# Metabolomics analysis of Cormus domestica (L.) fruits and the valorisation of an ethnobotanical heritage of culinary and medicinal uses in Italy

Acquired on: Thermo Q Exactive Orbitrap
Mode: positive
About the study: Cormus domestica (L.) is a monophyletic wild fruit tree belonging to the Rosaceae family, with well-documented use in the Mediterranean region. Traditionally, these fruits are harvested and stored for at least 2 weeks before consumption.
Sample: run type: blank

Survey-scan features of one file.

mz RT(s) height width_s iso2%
400.3050 649 1.2e6 2 -
225.1457 649 2.8e5 17 -
183.1006 649 2.6e5 5 -
395.2555 649 1.3e6 2 -
357.2997 649 7.9e5 2 -
374.3263 649 6.5e5 2 -
447.2691 649 5.6e5 2 -
339.2890 649 4.4e5 2 -
309.2763 649 3.5e5 3 -
199.0576 649 2.8e5 15 -
325.2712 650 2.3e6 2 -
337.2711 650 1.3e6 3 -
141.9584 650 1.1e6 9 -
441.2522 650 5.7e5 2 -
88.9524 650 3.1e5 41 -
155.1065 650 2.7e5 5 -
297.2788 650 4.0e5 10 -
171.0625 650 3.9e5 203 -
219.0264 651 2.8e5 27 -
228.1957 651 2.2e6 2 -
250.1776 651 1.7e6 2 -
116.9815 651 5.1e5 11 -
424.2823 651 4.1e5 1 -
162.9915 651 9.3e5 3 -
278.9702 651 2.7e5 38 -
111.0803 651 2.6e5 18 -
138.9893 651 2.6e5 17 -
116.9905 652 3.9e5 3 -
186.0453 652 2.8e5 15 -
288.9896 652 2.7e5 2 -
480.5500 652 6.0e5 3 -
573.1468 652 4.5e5 2 -
363.2868 652 4.5e5 5 -
568.1914 652 3.4e5 1 -
418.8796 652 3.4e5 30 -
183.1008 653 2.7e5 10 -
308.8684 653 2.6e5 9 -
269.1722 653 2.6e5 27 -
252.9605 653 2.6e5 6 -
406.3289 653 1.9e6 3 -
377.2118 653 1.2e6 6 -
202.1800 653 3.1e5 14 -
384.3469 653 2.9e5 2 -
159.0157 654 3.3e5 48 -
411.2503 654 9.0e5 2 -
305.2450 654 7.5e5 3 -
331.2250 654 2.8e5 4 -
349.2711 655 7.4e5 5 -
228.1957 655 1.1e6 2 -
250.1776 655 9.6e5 2 -
249.1572 655 4.4e5 46 -
339.2871 655 2.9e5 2 -
397.2925 655 2.7e5 1 -
408.3082 655 2.0e6 2 -
406.2527 655 1.2e6 2 -
162.9915 655 8.8e5 2 -
153.0520 655 2.7e5 29 -
211.1300 655 2.6e5 16 -
465.3550 656 3.9e5 5 -
94.0651 656 2.6e5 7 -
208.0112 656 3.4e5 64 -
201.0062 656 2.8e5 8 -
238.9071 656 2.8e5 28 -
304.9334 656 2.8e5 11 -
210.9365 656 2.7e5 19 -
255.2317 656 2.5e5 7 -
263.2368 656 2.5e5 6 -
315.2294 656 4.6e5 2 -
284.2947 656 2.5e6 2 -
306.2766 656 2.4e6 2 -
259.0939 656 3.5e5 86 -
155.1062 656 2.7e5 7 -
707.1687 657 4.2e5 2 -
285.1672 657 3.3e5 63 -
365.3024 657 3.0e5 2 -
696.8465 657 2.8e5 16 -
241.1044 657 2.8e5 30 -
409.2557 657 2.8e5 2 -
104.1069 657 2.7e5 16 -
162.9916 657 8.6e5 4 -
130.0556 657 2.8e5 2 -
429.2763 658 1.8e6 4 -
408.3470 658 1.2e6 4 -
187.0937 658 3.0e5 10 -
327.2206 658 1.8e6 2 -
107.0491 658 4.8e5 4 -
332.2710 658 4.0e5 1 -
385.2097 658 3.2e5 2 -
363.2867 658 3.0e5 3 -
186.1179 658 2.8e5 18 -
625.5875 658 1.4e6 2 -
436.3782 658 7.9e5 4 -
341.2004 658 7.3e5 2 -
520.5813 658 6.2e5 3 -
363.1817 658 5.3e5 2 -
350.3027 658 5.1e5 2 -
481.3497 658 4.0e5 2 -
431.1691 658 3.9e5 2 -
343.2692 658 3.8e5 1 -
437.3234 658 3.7e5 2 -
324.2166 658 3.6e5 30 -
723.6011 658 3.4e5 1 -
295.1951 658 3.2e5 2 -
373.2265 658 3.2e5 1 -
375.2959 658 3.0e5 1 -
158.0963 658 2.8e5 15 -
256.2633 658 2.7e5 5 -
174.9828 658 2.6e5 3 -
104.0705 658 2.6e5 3 -
257.1359 658 2.6e5 4 -
508.5813 659 1.7e6 3 -
391.3185 659 3.8e5 3 -
570.3844 659 3.7e5 18 -
100.1120 659 3.6e5 105 -
271.1515 659 2.9e5 15 -
185.0781 659 2.7e5 16 -
169.0466 659 3.4e5 20 -
199.1691 659 2.6e5 2 -
136.9540 660 3.5e5 113 -
521.3811 660 3.4e5 2 -
279.1949 660 3.3e5 3 -
225.1457 660 3.0e5 10 -
303.8973 660 2.8e5 10 -
284.2947 660 1.9e6 2 -
310.3103 660 5.5e5 2 -
332.2922 660 5.4e5 2 -
295.1516 660 3.3e5 65 -
169.0829 660 3.2e5 37 -
143.0358 660 3.2e5 18 -
91.9799 660 2.7e5 19 -
245.0506 660 2.6e5 3 -
546.4878 660 5.8e5 3 -
255.1201 660 4.1e5 67 -
449.3594 660 3.6e5 16 -
568.4696 660 3.5e5 1 -
171.0738 660 3.4e5 71 -
389.3028 660 2.9e5 3 -
424.3031 661 8.2e5 2 -
640.5869 661 7.2e5 2 -
411.2866 661 3.1e5 2 -
321.2101 661 1.4e6 2 -
381.2974 661 1.2e6 2 -
327.2272 661 1.0e6 2 -
389.1970 661 8.9e5 2 -
369.2086 661 5.1e5 1 -
457.1845 661 4.1e5 1 -
135.0026 661 3.6e5 29 -
107.0371 661 2.9e5 19 -
353.2362 662 2.0e6 2 -
367.2155 662 1.5e6 2 -
395.2144 662 8.7e5 2 -
345.1764 662 7.0e5 2 -
369.2854 662 3.9e5 2 -
347.1736 662 3.8e5 2 -
379.1995 662 3.5e5 2 -
193.1309 662 3.0e5 31 -
217.0469 662 2.7e5 28 -
422.3263 662 2.2e6 2 -
377.2023 662 7.3e5 2 -
691.4178 662 6.4e5 2 -
520.4356 662 5.9e5 2 -
593.3289 662 4.5e5 1 -
519.3296 662 4.4e5 2 -
176.9225 662 2.9e5 14 -
94.0650 662 2.5e5 5 -
79.0753 662 2.5e6 10 -
121.0283 662 2.1e6 2 -
549.2407 662 1.7e6 2 -
103.3153 662 1.5e6 2 -
410.2581 662 1.4e6 2 -
478.3886 662 1.3e6 2 -
819.5173 662 1.3e6 2 -
501.1995 662 1.2e6 2 65
491.2850 662 1.2e6 2 -
89.2799 662 1.1e6 2 -
93.0546 662 1.0e6 247 -
89.2816 662 9.9e5 2 -
491.2089 662 8.3e5 2 -
466.3519 662 8.3e5 2 -
89.3914 662 5.5e5 2 -
493.2099 662 5.3e5 2 -
89.3931 662 5.1e5 1 -
492.4040 662 4.9e5 2 -
297.0495 662 3.5e5 4 -
313.2739 662 2.7e5 3 -
499.2030 662 2.0e6 2 -
167.0335 662 1.8e6 2 -
507.2626 662 1.7e6 2 -
113.1323 662 1.4e6 2 -
71.0856 662 1.3e6 2 -
459.2584 662 1.3e6 2 -
798.5876 662 9.2e5 2 -
543.2244 662 8.1e5 2 -
383.1841 662 4.3e5 4 -
97.8198 662 3.9e5 2 -
517.3705 662 3.1e5 18 -
100.5115 662 3.1e5 1 -
400.2728 663 1.6e6 2 -
87.0613 663 1.1e6 2 -
87.0629 663 9.9e5 2 -
71.0845 663 8.9e5 3 -
261.1483 663 6.0e5 2 -
87.1729 663 5.2e5 2 -
87.1744 663 4.7e5 1 -
165.0756 663 3.8e5 28 -
195.0651 663 3.7e5 2 -
444.3373 663 2.9e5 7 -
129.0547 663 2.3e6 2 -
147.0648 663 1.5e6 2 -
273.2059 663 1.5e6 2 -
439.2901 663 1.2e6 2 -
523.2552 663 8.0e5 2 -
115.0752 663 7.0e5 2 -
145.0494 663 6.9e5 9 -
241.1795 663 5.7e5 2 -
479.3921 663 3.7e5 2 -
195.0176 663 3.7e5 4 -
245.0505 663 2.9e5 11 -
479.2342 663 2.2e6 2 45
402.3580 663 2.1e6 2 -
143.0702 663 1.8e6 2 -
98.3232 663 1.4e6 2 -
390.2891 663 1.3e6 1 -
175.0963 663 1.3e6 2 -
101.0596 663 1.2e6 2 -
444.4046 663 9.8e5 2 -
529.2721 663 9.4e5 2 -
84.8425 663 9.4e5 2 -
84.8441 663 8.6e5 2 -
471.2399 663 7.9e5 2 -
487.2937 663 6.2e5 1 -
471.3166 663 6.0e5 2 -
483.2301 663 5.8e5 2 -
446.3840 663 5.7e5 1 -
360.3622 663 5.3e5 118 -
470.2430 663 5.0e5 2 -
473.2400 663 4.8e5 2 -
84.9542 663 4.4e5 1 -
283.2825 663 2.8e5 10 -
99.0439 663 2.7e5 7 -
671.4486 664 5.2e5 3 -
770.8504 664 3.6e5 3 -
389.3975 664 2.9e5 4 -
199.1692 664 2.9e5 10 -
141.9584 664 1.1e6 4 -
74.0680 664 5.1e5 80 -
362.2407 664 3.0e5 9 -
152.0458 664 3.0e5 26 -
152.0083 664 2.7e5 4 -
109.1011 664 3.1e5 12 -
176.0228 664 2.8e5 10 -
548.6125 665 9.0e5 3 -
333.0484 665 3.4e5 2 -
186.0453 665 2.9e5 2 -
289.9253 665 2.5e5 2 -
536.6125 665 2.0e6 3 -
427.3182 665 4.9e5 2 -
443.2674 665 4.1e5 2 -
359.3151 665 3.7e5 2 -
289.1773 665 2.9e5 3 -
162.9916 666 8.4e5 3 -
155.1540 666 2.6e5 5 -
158.0963 666 3.0e5 5 -
338.3415 666 1.4e6 2 -
360.3235 666 9.8e5 2 -
187.0938 666 3.0e5 3 -
155.1066 666 2.6e5 3 -
487.2453 667 1.2e6 2 -
861.5482 667 9.6e5 2 -
481.2835 667 6.2e5 2 -
841.5794 667 1.1e6 2 -
539.2589 667 1.1e6 2 -
239.0548 667 5.1e5 2 -
494.3472 667 4.7e5 2 -
533.2418 667 3.2e5 1 -
338.2840 667 1.4e6 2 -
668.6183 667 9.2e5 2 -
508.3626 667 5.4e5 2 -
391.3174 667 3.5e5 3 -
407.3129 668 3.4e5 2 -
298.1996 668 2.9e5 18 -
172.0942 668 2.7e5 16 -
309.2405 668 2.5e5 2 -
317.2450 668 7.5e5 2 -
393.3078 668 3.5e5 3 -
116.9900 668 4.6e5 13 -
141.9584 669 8.8e5 2 -
145.0490 669 5.5e5 2 -
549.3759 669 2.9e5 1 -
337.2711 669 3.8e5 27 -
174.9828 669 2.6e5 5 -
334.9147 669 2.6e5 5 -
397.3287 669 4.9e5 1 -
353.3026 669 3.8e5 1 -
364.3571 669 3.8e5 1 -
427.2815 669 3.6e5 3 -
288.9895 669 3.1e5 6 -
321.2398 669 2.7e5 7 -
196.0137 669 2.6e5 9 -
167.0676 669 2.5e5 9 -
519.3652 670 7.6e5 3 -
289.1773 670 2.8e5 10 -
452.8585 670 2.6e5 11 -
551.3917 670 4.6e5 2 -
493.3862 670 4.3e5 3 -
143.0686 670 2.7e5 6 -
537.3759 670 7.4e5 2 -
679.5480 670 3.4e5 2 -
269.1721 670 2.8e5 3 -
162.9915 671 8.8e5 3 -
405.2430 671 5.9e5 2 -
202.1800 671 2.7e5 6 -
165.0883 671 2.7e5 9 -
183.0992 671 3.0e5 10 -
166.0643 671 2.9e5 6 -
141.0909 671 2.8e5 13 -
135.9998 671 2.8e5 8 -
289.9254 671 2.8e5 11 -
283.2631 671 2.5e5 8 -
145.0494 672 5.9e5 7 -
97.0283 672 3.2e5 11 -
383.3993 672 7.3e5 2 -
539.3916 672 5.2e5 2 -
299.1465 672 2.6e5 7 -
325.2712 673 3.0e5 11 -
563.3915 673 8.3e5 2 -
162.9915 673 8.4e5 3 -
696.6495 673 3.4e5 2 -
393.3331 674 2.9e5 2 -
116.9718 674 2.7e5 7 -
199.0575 674 2.7e5 8 -
133.0398 674 2.6e5 9 -
565.4072 675 9.5e5 2 -
442.8460 675 3.0e5 2 -
578.6594 675 7.6e5 2 -
811.6055 675 6.5e5 7 -
350.3416 675 1.7e6 2 -
372.3227 675 1.3e6 2 -
89.9608 675 2.7e5 3 -
125.0960 675 2.6e5 6 -
334.3078 675 2.1e6 2 -
312.3259 676 1.8e6 2 -
859.6053 676 6.4e5 4 -
457.2711 676 2.0e6 7 -
478.3887 676 1.8e6 8 -
397.3310 676 1.0e6 2 -
141.9584 676 9.6e5 3 -
705.5278 676 3.4e5 2 -
355.2519 676 1.0e6 2 -
162.9915 676 8.5e5 2 -
832.5775 676 4.1e5 5 -
216.9994 676 3.2e5 16 -
257.1357 676 2.8e5 10 -
464.3732 677 1.5e6 9 -
553.4071 677 1.4e6 2 -
369.2313 677 4.7e5 2 -
167.0310 677 3.3e5 13 -
138.9892 677 2.8e5 13 -
184.9769 677 2.8e5 11 -
228.9556 677 2.8e5 10 -
262.9923 677 2.6e5 12 -
479.3921 677 6.1e5 7 -
83.0102 677 3.4e5 6 -
104.1069 677 3.0e5 10 -
176.0228 677 2.8e5 2 -
145.0492 677 5.2e5 1 -
860.6088 677 3.3e5 3 -
407.3129 677 3.1e5 3 -
221.9377 677 2.7e5 3 -
193.0555 677 2.6e5 10 -
149.0062 678 7.2e5 15 -
831.5742 678 6.5e5 8 -
458.2746 678 6.3e5 6 -
509.2850 678 5.9e5 7 -
503.2675 678 4.4e5 7 -
338.2312 678 3.3e5 16 -
162.9915 678 7.9e5 3 -
145.0492 678 5.3e5 3 -
74.0973 679 3.0e5 9 -
421.3297 679 5.3e5 2 -
128.0704 679 3.3e5 10 -
315.1778 679 3.0e5 14 -
579.4229 679 2.2e6 2 -
376.2974 679 7.6e5 2 -
383.3993 679 5.4e5 2 -
286.9589 679 2.8e5 16 -
493.3495 680 7.7e5 2 -
492.4041 680 5.9e5 9 -
297.2401 680 3.1e5 39 -
88.9524 680 3.0e5 13 -
311.1827 680 2.9e5 20 -
219.0263 680 2.6e5 6 -
141.9584 680 9.3e5 4 -
517.3706 680 2.8e5 6 -
132.1017 680 2.6e5 7 -
299.1464 680 2.9e5 27 -
155.1067 680 2.6e5 10 -
227.0886 681 2.8e5 13 -
155.0009 681 3.0e5 14 -
196.0138 681 2.9e5 6 -
